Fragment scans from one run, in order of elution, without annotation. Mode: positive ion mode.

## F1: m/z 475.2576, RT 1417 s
419.1969 ... 100
363.1347 ... 72
401.1863 ... 63
345.1239 ... 46
307.0719 ... 19
289.0615 ... 11
376.2590 ... 6
431.2508 ... 4
100.1114 ... 3
475.2593 ... 3
363.2779 ... 2

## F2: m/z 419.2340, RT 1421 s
297.1280 ... 100
221.0556 ... 44
116.9780 ... 37
193.0258 ... 25
401.2790 ... 20
219.0864 ... 8
363.1990 ... 4
181.0735 ... 4
359.1695 ... 3
167.0679 ... 2
323.2859 ... 2
402.2341 ... 2
293.1725 ... 2

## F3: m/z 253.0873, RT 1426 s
235.1912 ... 100
211.0744 ... 54
194.9704 ... 51
193.0783 ... 30
196.1490 ... 20
217.2310 ... 14
58.9511 ... 14
151.1395 ... 11
236.1338 ... 10
207.1276 ... 10
123.1028 ... 8
137.1259 ... 7
169.0049 ... 7
125.1008 ... 5
95.0735 ... 5
138.1719 ... 5
155.2044 ... 5
225.1175 ... 5
177.1438 ... 4
197.1064 ... 4
111.0649 ... 4
141.0879 ... 4
156.1808 ... 4
178.1796 ... 3
109.0325 ... 3
113.1352 ... 2
149.1902 ... 2
168.0186 ... 2
189.1478 ... 2
163.0824 ... 2

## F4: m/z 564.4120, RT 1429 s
480.3647 ... 100
508.3701 ... 40
481.3651 ... 18
509.4476 ... 9
547.3683 ... 7
546.4510 ... 5
462.3550 ... 2
424.3752 ... 2

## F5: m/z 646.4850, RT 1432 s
534.4053 ... 100
599.5532 ... 28
631.5950 ... 27
475.4555 ... 14
541.5392 ... 13
492.4981 ... 10
535.4901 ... 7
574.5331 ... 5
632.6060 ... 5
518.4946 ... 5
628.4794 ... 4
600.6221 ... 3
429.4302 ... 3
493.4391 ... 3
629.5318 ... 3
487.4409 ... 3
506.5427 ... 2
380.2660 ... 2

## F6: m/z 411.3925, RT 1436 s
216.9745 ... 100
393.3535 ... 84
394.2715 ... 42
351.3048 ... 23
369.1857 ... 14
375.3662 ... 12
299.2331 ... 9
218.1268 ... 8
327.0216 ... 7
325.9856 ... 6
225.1553 ... 6
355.2585 ... 6
353.1211 ... 6
356.3633 ... 5
293.1093 ... 5
311.2718 ... 5
402.4665 ... 5
271.0191 ... 5
328.9067 ... 5
222.1776 ... 4
370.4446 ... 4
140.0387 ... 4
123.0368 ... 4
95.0988 ... 4
257.2053 ... 4
323.2091 ... 4
352.2988 ... 4
321.9800 ... 4
337.2489 ... 4
309.3001 ... 3
141.0722 ... 3
367.4256 ... 3
291.2233 ... 3
165.1407 ... 3
319.3484 ... 3
195.0860 ... 3

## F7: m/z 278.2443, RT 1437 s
278.2463 ... 100
261.2198 ... 3
260.1611 ... 3
164.1058 ... 3
243.2116 ... 2
201.0459 ... 2
275.9608 ... 2
273.9175 ... 2
210.1866 ... 2
247.1267 ... 2
107.8704 ... 2
150.0011 ... 1

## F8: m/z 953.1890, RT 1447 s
935.9581 ... 100
935.1198 ... 71
868.2742 ... 61
917.5593 ... 52
893.4164 ... 45
866.4484 ... 32
671.5648 ... 32
909.5781 ... 30
772.5105 ... 28
527.5204 ... 27
648.5859 ... 27
547.5535 ... 24
943.7670 ... 23
668.2811 ... 20
832.7242 ... 20
851.5532 ... 19
584.3810 ... 19
546.4920 ... 19
892.3040 ... 19
870.7753 ... 18
865.6162 ... 18
590.4090 ... 17
881.7511 ... 16
863.5850 ... 16
681.4366 ... 15
945.3006 ... 15
509.6007 ... 14
926.4967 ... 13
745.6068 ... 13
605.6207 ... 13
337.4119 ... 13
326.1822 ... 13
850.6129 ... 13
831.4347 ... 12
931.4559 ... 12
675.8744 ... 12

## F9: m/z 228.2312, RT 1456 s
211.1972 ... 100
193.1340 ... 75
210.1722 ... 57
128.0829 ... 33
175.2111 ... 21
167.9937 ... 21
170.1310 ... 14
187.0291 ... 7
137.1411 ... 6
186.1891 ... 5
151.1811 ... 4
212.2522 ... 4
192.2097 ... 4
182.1812 ... 4
157.1748 ... 4
171.1296 ... 4
116.1201 ... 3
97.1351 ... 3
147.0566 ... 3
193.7722 ... 3
199.1858 ... 3
188.0314 ... 2
121.1101 ... 2
169.1467 ... 2
156.1284 ... 2

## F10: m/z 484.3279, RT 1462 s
466.3433 ... 100
343.3247 ... 21
467.3622 ... 7
464.4047 ... 5
341.3965 ... 5
465.6681 ... 3
342.3150 ... 3
423.3355 ... 3

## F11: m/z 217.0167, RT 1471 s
157.0093 ... 100
199.0430 ... 87
154.9800 ... 56
173.0050 ... 56
175.9863 ... 26
175.1133 ... 23
189.0842 ... 20
157.9882 ... 20
161.0681 ... 9
185.0711 ... 6
114.0444 ... 5
133.1648 ... 4
109.0498 ... 4
111.0309 ... 3
144.9353 ... 3
95.0098 ... 2
181.0287 ... 2
194.0089 ... 2
198.2351 ... 2
118.9195 ... 2
129.1342 ... 2

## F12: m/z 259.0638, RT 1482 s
241.2962 ... 100
217.0586 ... 48
189.1561 ... 47
203.1959 ... 42
171.1614 ... 29
173.1105 ... 28
242.1811 ... 28
215.2229 ... 26
135.0765 ... 23
148.9916 ... 23
177.0732 ... 20
137.1120 ... 16
156.9913 ... 15
213.2155 ... 15
199.1453 ... 14
200.1234 ... 13
83.0522 ... 13
175.0351 ... 12
151.0814 ... 12
188.1945 ... 11
58.0134 ... 9
196.2309 ... 9
216.1688 ... 8
155.0918 ... 8
125.1612 ... 7
123.9939 ... 6
229.2558 ... 6
130.9942 ... 6
214.1686 ... 6
186.1155 ... 6
163.1214 ... 6
185.0634 ... 5
201.2139 ... 5
165.0660 ... 5
202.2101 ... 5
182.1524 ... 4

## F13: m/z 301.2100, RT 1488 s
283.2187 ... 100
255.2200 ... 45
271.2719 ... 41
284.1806 ... 37
270.3010 ... 33
259.0403 ... 22
149.0314 ... 19
227.2057 ... 17
269.0878 ... 16
217.1729 ... 14
199.0425 ... 14
240.1704 ... 13
147.0906 ... 12
241.1241 ... 12
213.0690 ... 12
175.0907 ... 11
239.1764 ... 10
187.0587 ... 10
201.2520 ... 9
203.1096 ... 9
189.1303 ... 9
219.1125 ... 8
109.0535 ... 8
193.0493 ... 8
123.1146 ... 8
145.0558 ... 8
119.1141 ... 7
257.1653 ... 7
137.0889 ... 7
153.1005 ... 6
245.2027 ... 6
177.0450 ... 6
154.9755 ... 5
161.0586 ... 5
273.0956 ... 5
163.1012 ... 5

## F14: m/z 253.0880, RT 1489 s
235.2502 ... 100
211.0295 ... 70
195.0975 ... 69
193.0350 ... 49
58.9923 ... 40
196.1304 ... 19
236.2021 ... 14
169.0903 ... 13
217.2250 ... 11
137.0161 ... 9
207.1413 ... 8
178.1640 ... 7
197.1746 ... 7
123.0756 ... 7
165.1771 ... 7
177.1429 ... 7
153.1480 ... 6
179.1737 ... 6
125.0751 ... 5
151.1137 ... 5
225.2383 ... 5
183.1528 ... 4
181.1194 ... 3
167.1462 ... 3
139.1058 ... 3
175.0515 ... 3
209.1478 ... 3
147.1254 ... 3
189.2267 ... 3
149.1018 ... 3
115.0848 ... 2
199.2488 ... 2
194.1255 ... 2
98.1161 ... 2

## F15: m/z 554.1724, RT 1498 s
537.4514 ... 100
536.3717 ... 86
535.5004 ... 22
371.0818 ... 18
369.4402 ... 15
496.3439 ... 12
469.1736 ... 12
207.0631 ... 9
491.4365 ... 8
492.3635 ... 7
519.2137 ... 7
494.4785 ... 6
495.4411 ... 6
449.4568 ... 5
343.3428 ... 5
498.3502 ... 5
297.2161 ... 5
545.9827 ... 5
283.2788 ... 5
518.4962 ... 4
465.4656 ... 4
538.0547 ... 4
470.0312 ... 4
436.2495 ... 4
327.2230 ... 4
493.3441 ... 3
415.2895 ... 3
295.1340 ... 3
298.1247 ... 3
463.3578 ... 3
477.4506 ... 3
435.1112 ... 3
512.3965 ... 3
482.4422 ... 3
510.3922 ... 3
508.3309 ... 2

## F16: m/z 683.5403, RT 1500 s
429.1187 ... 100
665.4504 ... 74
301.2390 ... 52
647.4112 ... 49
623.5535 ... 46
598.3344 ... 35
666.5114 ... 27
624.9202 ... 27
625.9109 ... 27
355.1169 ... 24
340.9669 ... 23
607.5901 ... 20
622.6910 ... 17
599.2900 ... 16
672.8083 ... 14
427.0893 ... 13
640.3591 ... 13
585.7318 ... 13
405.2216 ... 11
302.1560 ... 9
395.2026 ... 9
428.1651 ... 8
418.9717 ... 8
512.3011 ... 8
621.2393 ... 8
433.5110 ... 7
594.2646 ... 7
601.2784 ... 7
579.8641 ... 7
569.5230 ... 7
564.8590 ... 6
545.5789 ... 6
648.2627 ... 6
363.3652 ... 6
489.3355 ... 6
586.3796 ... 6

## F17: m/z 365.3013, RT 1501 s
347.3299 ... 100
96.9809 ... 18
305.1980 ... 17
348.2408 ... 17
329.3276 ... 12
307.1930 ... 12
277.1918 ... 11
151.1917 ... 9
321.2105 ... 8
123.0399 ... 8
309.2600 ... 7
323.3002 ... 7
337.3129 ... 6
203.0479 ... 6
299.3233 ... 6
165.1529 ... 5
137.0396 ... 5
205.1826 ... 5
324.2415 ... 5
221.1500 ... 4
289.2197 ... 4
179.0779 ... 4
209.1110 ... 4
193.1209 ... 4
111.0997 ... 4
349.2796 ... 3
149.1680 ... 3
252.1157 ... 3
109.0766 ... 3
308.3097 ... 3
237.1985 ... 3
281.2594 ... 3
335.3552 ... 3
261.2290 ... 3
134.9834 ... 3
191.2094 ... 3

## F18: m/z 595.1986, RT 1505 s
577.6492 ... 100
537.4318 ... 32
535.4477 ... 29
510.3153 ... 24
265.0128 ... 23
578.5435 ... 23
401.4514 ... 20
576.6874 ... 20
549.5312 ... 18
534.6017 ... 16
559.5296 ... 15
339.2851 ... 14
583.7954 ... 13
457.4248 ... 12
507.3226 ... 12
532.6065 ... 11
551.4548 ... 11
511.2726 ... 11
443.7092 ... 11
519.4150 ... 10
297.2364 ... 10
421.3306 ... 10
520.5889 ... 10
513.1953 ... 9
177.1228 ... 9
565.1232 ... 9
454.4859 ... 8
536.5618 ... 8
477.5719 ... 8
263.2193 ... 8
538.9914 ... 7
463.4687 ... 7
412.1927 ... 7
317.1853 ... 7
363.3260 ... 7
199.0997 ... 7

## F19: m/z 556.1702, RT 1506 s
538.4792 ... 100
539.4458 ... 59
547.5397 ... 17
537.5134 ... 13
498.4240 ... 12
499.3329 ... 5
471.0105 ... 5
440.2996 ... 5
495.5513 ... 4
311.2597 ... 4
513.2888 ... 4
398.2617 ... 4
424.3894 ... 3
371.2126 ... 3
426.2323 ... 3
521.4389 ... 3
519.4369 ... 3
475.3351 ... 3
437.3934 ... 3
497.4084 ... 3
496.4323 ... 3
468.4369 ... 3
344.0735 ... 3
512.4147 ... 2
494.3258 ... 2
327.2542 ... 2
493.4029 ... 2
369.4054 ... 2
385.3982 ... 2
401.1865 ... 2
504.5994 ... 2
520.2585 ... 2
334.2903 ... 2
511.5559 ... 2
198.8950 ... 2
362.2989 ... 2

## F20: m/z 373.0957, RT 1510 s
357.0832 ... 100
355.2953 ... 18
283.2545 ... 7
356.2832 ... 6
229.1423 ... 5
313.1149 ... 4
331.2250 ... 4
314.9604 ... 3
285.2058 ... 2
329.1183 ... 2
191.0805 ... 2

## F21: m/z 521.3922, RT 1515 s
503.3980 ... 100
504.3264 ... 57
461.2610 ... 44
463.3340 ... 32
462.2844 ... 21
459.4235 ... 14
485.5156 ... 10
433.4459 ... 10
419.4580 ... 9
475.7065 ... 9
505.2242 ... 9
335.2346 ... 8
264.9257 ... 8
437.1097 ... 8
443.3099 ... 8
401.2368 ... 8
464.3196 ... 7
465.2214 ... 7
436.1980 ... 7
377.3384 ... 7
333.2430 ... 7
242.8728 ... 6
439.4829 ... 6
447.4175 ... 6
295.1048 ... 6
349.2206 ... 6
486.3044 ... 6
394.1734 ... 5
513.1186 ... 5
383.3051 ... 5
379.0307 ... 5
445.3520 ... 5
411.1677 ... 4
389.2741 ... 4
477.2349 ... 4
405.4103 ... 4

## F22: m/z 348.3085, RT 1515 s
206.9760 ... 100
330.2718 ... 92
330.9925 ... 72
138.8527 ... 68
90.0553 ... 66
280.1445 ... 60
173.0896 ... 58
120.0633 ... 57

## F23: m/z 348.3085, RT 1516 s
330.2944 ... 100
331.3114 ... 82
306.2470 ... 23
230.2123 ... 22
222.2274 ... 19
302.2557 ... 18
290.2862 ... 14
128.8881 ... 13
262.9272 ... 13
190.2074 ... 12
313.2800 ... 11
226.2188 ... 11
304.1903 ... 11
319.0490 ... 11
288.2186 ... 10
293.2457 ... 10
244.0909 ... 9
208.1747 ... 9
292.2381 ... 9
277.3121 ... 9
320.1342 ... 8
179.2192 ... 8
261.1273 ... 8
272.0055 ... 7
289.3581 ... 7
305.2170 ... 7
271.3148 ... 7
152.1678 ... 7
229.1993 ... 7
177.0159 ... 7
206.2034 ... 6
223.2260 ... 6
291.3293 ... 6
246.2543 ... 6
287.2706 ... 6
248.2769 ... 5

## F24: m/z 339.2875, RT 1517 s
321.2585 ... 100
265.2571 ... 71
247.2816 ... 35
283.2461 ... 23
279.2153 ... 20
303.3101 ... 17
149.0952 ... 13
322.3334 ... 12
135.1380 ... 11
163.1807 ... 10
109.0859 ... 10
281.2305 ... 10
177.1362 ... 9
121.0007 ... 9
151.1305 ... 9
137.1237 ... 9
153.1798 ... 8
97.0066 ... 8
81.0800 ... 8
165.1161 ... 7
295.3501 ... 7
125.1569 ... 6
139.1430 ... 6
277.2935 ... 6
123.0885 ... 6
219.1929 ... 6
181.1969 ... 6
251.0951 ... 6
195.2327 ... 5
223.2200 ... 5
221.2464 ... 5
107.0619 ... 5
93.1139 ... 5
275.3190 ... 5
311.2666 ... 4
293.3264 ... 4

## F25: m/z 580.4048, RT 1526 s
496.4405 ... 100
301.2321 ... 39
524.4339 ... 21
302.2247 ... 17
497.4149 ... 11
562.4824 ... 10
525.3365 ... 4
563.5286 ... 3
376.3897 ... 2
478.5063 ... 2
440.4440 ... 2

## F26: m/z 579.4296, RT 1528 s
301.2076 ... 100
496.3829 ... 69
524.3998 ... 14
302.1928 ... 10
561.4734 ... 5
562.4460 ... 4
519.3945 ... 3
495.3775 ... 2

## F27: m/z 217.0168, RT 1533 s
157.0970 ... 100
199.1577 ... 79
173.1187 ... 60
154.9751 ... 52
176.0338 ... 27
111.0951 ... 14
157.9726 ... 12
143.1006 ... 11
174.9803 ... 9
129.0305 ... 7
115.0435 ... 6
189.1836 ... 5
198.1900 ... 5
200.0304 ... 2

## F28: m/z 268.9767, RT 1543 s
251.1636 ... 100
186.9761 ... 25
233.2064 ... 18
209.1726 ... 15
252.1288 ... 9
137.1267 ... 9
191.1638 ... 8
234.2186 ... 6
123.1423 ... 6
151.1327 ... 6
223.1810 ... 6
127.0994 ... 5
113.0511 ... 5
211.2067 ... 4
121.0622 ... 4
210.1992 ... 4
135.1528 ... 4
83.1067 ... 4
213.1723 ... 4
240.2039 ... 3
109.1316 ... 3
157.2057 ... 3
94.9723 ... 3
237.1314 ... 3
198.2466 ... 3
99.0359 ... 3
96.9951 ... 3
195.1010 ... 3
169.1304 ... 3
167.1057 ... 3
177.1127 ... 3
205.7563 ... 2
197.1048 ... 2

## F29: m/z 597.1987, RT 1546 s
579.5070 ... 100
580.5696 ... 48
578.5714 ... 39
539.3598 ... 33
536.6122 ... 17
588.7787 ... 16
511.9924 ... 14
411.2890 ... 13
561.6227 ... 13
521.3962 ... 12
514.9543 ... 12
553.5400 ... 11
509.4395 ... 10
523.3653 ... 10
513.0274 ... 9
349.3327 ... 8
563.9039 ... 8
575.4946 ... 8
219.1371 ... 8
537.4967 ... 8
551.5347 ... 8
359.0835 ... 7
507.5951 ... 7
570.8932 ... 7
499.1880 ... 7
313.2088 ... 7
425.7087 ... 7
315.1030 ... 7
446.2205 ... 6
540.4109 ... 6
508.3785 ... 6
560.6956 ... 6
445.2648 ... 5
562.7078 ... 5
541.4565 ... 5
395.2903 ... 5

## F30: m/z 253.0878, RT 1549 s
235.1844 ... 100
195.0317 ... 64
210.9785 ... 62
193.0090 ... 42
217.2328 ... 19
196.2166 ... 17
207.2180 ... 16
236.2701 ... 15
138.1632 ... 10
169.0933 ... 9
175.0643 ... 8
123.1040 ... 7
137.1607 ... 7
151.1827 ... 6
111.0260 ... 6
197.2420 ... 5
211.8903 ... 4
179.2147 ... 4
189.2437 ... 4
225.1590 ... 4
80.9946 ... 4
125.1480 ... 3
155.1045 ... 3
109.0843 ... 3
95.0334 ... 3
83.0787 ... 3
121.1298 ... 3
177.0520 ... 3
135.1615 ... 2
139.1370 ... 2
149.1939 ... 2

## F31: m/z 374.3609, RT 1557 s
374.3558 ... 100
357.3111 ... 11
326.3457 ... 6
327.3203 ... 6
356.3773 ... 5
358.2617 ... 3
312.3154 ... 2
291.1219 ... 1
148.8984 ... 1
121.9482 ... 1
317.2017 ... 1
293.2791 ... 1
166.9734 ... 1
249.1356 ... 1
331.3010 ... 1
191.0695 ... 1
339.3544 ... 1
270.2166 ... 1

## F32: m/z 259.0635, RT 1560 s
259.0642 ... 100
217.0168 ... 6
156.9599 ... 6
114.9128 ... 2
203.1075 ... 2
97.8591 ... 1

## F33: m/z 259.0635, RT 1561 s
241.2282 ... 100
217.0211 ... 69
199.0755 ... 40
175.1000 ... 37
201.1230 ... 24
161.0708 ... 24
149.0900 ... 20
231.0718 ... 19
135.0066 ... 19
213.1534 ... 18
151.1542 ... 14
224.1019 ... 13
240.2061 ... 12
210.0068 ... 12
202.1003 ... 11
177.1222 ... 11
203.1433 ... 11
189.0052 ... 11
137.1069 ... 11
145.0522 ... 9
156.9614 ... 9
187.1276 ... 8
104.8890 ... 8
242.1270 ... 8
173.1546 ... 7
226.0167 ... 7
243.2833 ... 7
128.0307 ... 7
175.8916 ... 6
184.0608 ... 6
191.1177 ... 6
171.0594 ... 5
163.1845 ... 5
121.9679 ... 5
110.9381 ... 5
227.2341 ... 5

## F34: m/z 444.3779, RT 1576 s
311.2935 ... 100
128.9532 ... 17
344.2586 ... 5
194.1795 ... 5
152.0941 ... 5
339.8474 ... 5
441.7457 ... 5
287.7508 ... 4
247.1391 ... 4
95.0538 ... 4
102.0088 ... 4
124.0480 ... 4

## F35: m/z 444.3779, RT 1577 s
311.2920 ... 100
426.3046 ... 40
427.2263 ... 32
177.0031 ... 21
386.2730 ... 11
429.0589 ... 10
385.2545 ... 9
384.2985 ... 9
359.0125 ... 7
340.8894 ... 6
328.3131 ... 6
381.3122 ... 6
409.2671 ... 6
388.3955 ... 5
428.2785 ... 5
325.3130 ... 5
399.1667 ... 5
401.2217 ... 5
383.3577 ... 4
327.2428 ... 4
179.1194 ... 4
239.2200 ... 4
318.3798 ... 4
387.1790 ... 4
271.2389 ... 3
323.3432 ... 3
365.3260 ... 3
408.2397 ... 3
312.0506 ... 3
360.0006 ... 3
362.1125 ... 3
221.0692 ... 3
195.0707 ... 3
276.2342 ... 3
305.1792 ... 3
345.1573 ... 2

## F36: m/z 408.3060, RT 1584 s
250.0924 ... 100
221.1011 ... 92
266.0848 ... 82
362.2513 ... 68
390.3055 ... 27
249.1189 ... 25
406.2582 ... 25
327.1873 ... 17
220.1586 ... 17
222.1359 ... 15
391.2661 ... 13
248.0987 ... 12
363.1397 ... 9
334.2921 ... 9
294.2106 ... 8
349.2961 ... 5
348.3455 ... 5
267.1671 ... 4
350.3965 ... 4
389.3485 ... 4
278.3062 ... 3
364.3561 ... 3
322.8969 ... 3
268.1811 ... 3
372.3859 ... 3
123.1019 ... 3
366.3119 ... 2
95.0782 ... 2
373.3294 ... 2
165.9874 ... 2

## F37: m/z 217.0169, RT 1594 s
157.0491 ... 100
199.1105 ... 87
173.0667 ... 55
155.1036 ... 47
176.0788 ... 23
175.1284 ... 14
115.0384 ... 10
159.0393 ... 9
189.1276 ... 9
161.1816 ... 8
157.9850 ... 7
111.0623 ... 5
200.1481 ... 5
113.9570 ... 5
109.1125 ... 4
139.1278 ... 4
183.1489 ... 4
193.0196 ... 3
135.0903 ... 2
170.0239 ... 2

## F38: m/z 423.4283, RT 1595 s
139.9959 ... 100
405.3136 ... 42
349.3412 ... 9
406.3488 ... 9
387.3168 ... 6
363.2201 ... 6
154.9202 ... 4
377.2717 ... 3
414.8345 ... 3
348.7053 ... 3

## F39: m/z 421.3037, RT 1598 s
403.3839 ... 100
361.3412 ... 25
404.3466 ... 16
365.2733 ... 14
376.3484 ... 13
385.3099 ... 9
363.1814 ... 6
155.0966 ... 6
193.0995 ... 5
347.4017 ... 5
377.4373 ... 5
293.3400 ... 4
303.2807 ... 4
305.3552 ... 4
375.4650 ... 4
307.3725 ... 4
391.3130 ... 4
267.2819 ... 4
359.3958 ... 4
323.3351 ... 4
345.3787 ... 4
209.1481 ... 3
321.1310 ... 3
167.0675 ... 3
261.2394 ... 3
265.2239 ... 3
109.0397 ... 3
309.2448 ... 3
362.3289 ... 3
380.4113 ... 3
227.2321 ... 3
389.3729 ... 3
339.1726 ... 3
233.0370 ... 2
149.0694 ... 2
123.1549 ... 2

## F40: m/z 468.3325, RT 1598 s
296.3212 ... 100
468.3333 ... 95
450.3231 ... 72
314.3315 ... 61
294.3146 ... 59
295.3179 ... 52
312.3249 ... 25
313.3285 ... 24
394.2968 ... 20
449.3203 ... 7
393.2944 ... 7
448.3180 ... 3
392.2920 ... 3

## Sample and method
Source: Homo sapiens
MS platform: LTQ Orbitrap Velos
Preparation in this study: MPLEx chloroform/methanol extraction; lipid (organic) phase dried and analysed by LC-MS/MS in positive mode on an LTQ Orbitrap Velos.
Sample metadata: treatment: MERS-CoV delta16 mutant infection; time: 0 hours; material: Calu-3 2B4 cells; method: lipidomics, positive mode
Dataset: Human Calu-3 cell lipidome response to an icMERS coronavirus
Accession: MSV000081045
